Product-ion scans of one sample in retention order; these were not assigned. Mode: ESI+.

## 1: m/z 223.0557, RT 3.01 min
mz  Height
107.0608  2
108.0449  1
108.0686  3
112.9674  1
140.9623  1
149.0234  1
156.0113  4
157.0225  3
158.9723  1
169.0633  1
176.9805  6
179.9980  2
181.9863  1
185.0823  11
185.9739  2
186.0900  33
189.0032  10
199.9967  6
203.9848  2
223.0558  100

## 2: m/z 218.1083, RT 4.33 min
mz  Height
128.9512  1
131.0016  1
135.9262  1
149.0124  2
153.9371  1
176.9718  1
177.0070  2
194.9440  1
202.0767  1
203.0856  23
218.1090  100

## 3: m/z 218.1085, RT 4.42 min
mz  Height
128.9512  13
131.0018  14
135.9266  9
146.9616  4
149.0123  29
153.9371  15
167.0229  5
176.9277  4
176.9721  29
177.0068  21
194.9432  14
194.9824  3
195.0178  3
203.0852  17
218.1090  100

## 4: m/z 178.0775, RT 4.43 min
mz  Height
84.9674  4
86.9743  3
88.0222  4
111.9692  11
125.0195  13
129.9526  12
137.0196  7
147.9622  5
155.0302  15
178.0776  100

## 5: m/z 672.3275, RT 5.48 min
mz  Height
268.0968  100
286.1074  51
314.1386  48

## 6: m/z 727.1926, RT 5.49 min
mz  Height
268.0968  10
286.1074  3
326.0474  7
342.0424  13
370.0739  95
386.0719  2
414.0638  100

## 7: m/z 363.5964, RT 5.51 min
mz  Height
212.1068  3
213.1144  3
218.1175  4
240.1017  5
241.1096  16
268.0968  35
269.1004  8
285.1001  10
286.1073  13
287.1107  3
312.1230  4
313.1309  100
314.1340  15
326.0478  4
329.0819  6
332.0226  2
336.0540  2
342.0418  8
343.0974  32

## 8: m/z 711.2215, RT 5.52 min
mz  Height
298.0746  3
316.0857  13
328.0858  3
334.0959  4
360.0755  2
370.0598  6
398.0914  100
416.1016  26

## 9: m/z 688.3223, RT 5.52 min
mz  Height
268.0969  100
286.1074  49
314.1387  56

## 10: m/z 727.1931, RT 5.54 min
mz  Height
268.0968  10
286.1080  3
326.0471  7
329.0330  3
342.0428  10
369.0755  3
370.0740  89
374.0694  3
386.0689  2
413.0674  3
414.0640  100
635.3067  2

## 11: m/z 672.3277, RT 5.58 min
mz  Height
268.0968  100
286.1074  47
314.1386  40

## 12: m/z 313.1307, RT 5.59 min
mz  Height
212.1071  1
213.1150  4
240.1019  6
241.1098  21
252.0655  2
257.1044  2
268.0967  7
269.1053  1
270.0760  2
278.2201  1
284.0917  1
285.0998  13
285.1353  2
286.1074  3
298.1075  22
313.1309  100

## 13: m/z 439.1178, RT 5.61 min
mz  Height
298.0746  5
316.0856  30
328.0869  3
334.0960  8
346.0957  2
360.0750  3
370.0600  8
388.0690  2
398.0913  100
416.1020  28
439.1198  2

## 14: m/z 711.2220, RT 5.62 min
mz  Height
298.0758  2
316.0852  12
334.0959  4
370.0596  6
398.0913  100
416.1017  29
711.2230  3

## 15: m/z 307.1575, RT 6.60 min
mz  Height
83.0619  3
197.0114  9
198.9910  5
210.9895  4
213.0069  19
214.9857  39
225.0427  10
229.0015  100
230.9809  12
232.9967  8
239.0584  11
241.0376  12
247.0123  18
248.9904  5
255.0532  24
257.0329  35
267.0905  5
283.0847  6
294.0582  4
307.1566  49

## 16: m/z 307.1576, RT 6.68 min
mz  Height
197.0112  10
198.9907  9
213.0069  20
214.9858  42
225.0434  10
229.0016  100
230.9804  15
232.9969  9
239.0587  16
241.0376  10
247.0126  19
248.9919  8
255.0534  25
257.0327  32
257.1040  3
267.0896  10
275.0450  5
283.0851  5
307.1569  55

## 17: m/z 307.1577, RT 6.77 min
mz  Height
94.9268  2
197.0115  10
198.9911  8
210.9900  3
213.0065  23
214.9857  42
225.0426  8
229.0016  100
230.9814  13
231.7456  2
232.9962  10
239.0588  15
241.0379  13
247.0121  22
248.9915  11
252.0170  3
255.0534  19
257.0328  34
267.0905  8
275.0443  5
283.0843  9
305.2637  2
307.1566  49

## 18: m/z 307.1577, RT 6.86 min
mz  Height
192.9798  3
197.0115  8
198.9917  5
213.0061  20
214.9861  39
225.0420  10
229.0014  100
230.9804  13
232.9970  12
239.0580  17
241.0381  12
247.0118  19
248.9912  8
252.0180  5
255.0534  15
257.0325  29
267.0896  10
268.2365  2
274.9853  2
275.0428  4
280.0453  3
283.0851  9
307.1570  48

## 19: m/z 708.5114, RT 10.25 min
mz  Height
97.8607  2
236.7993  3
238.9558  3
325.0922  3
327.0777  10
383.1396  25
439.2028  54
495.2660  100
499.8466  3
551.3284  56
607.3911  67
663.4536  60

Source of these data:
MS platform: Q Exactive
Run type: pooled QC
Method: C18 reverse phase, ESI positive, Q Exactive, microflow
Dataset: 09182020 Mouse diet study microflow
Tags: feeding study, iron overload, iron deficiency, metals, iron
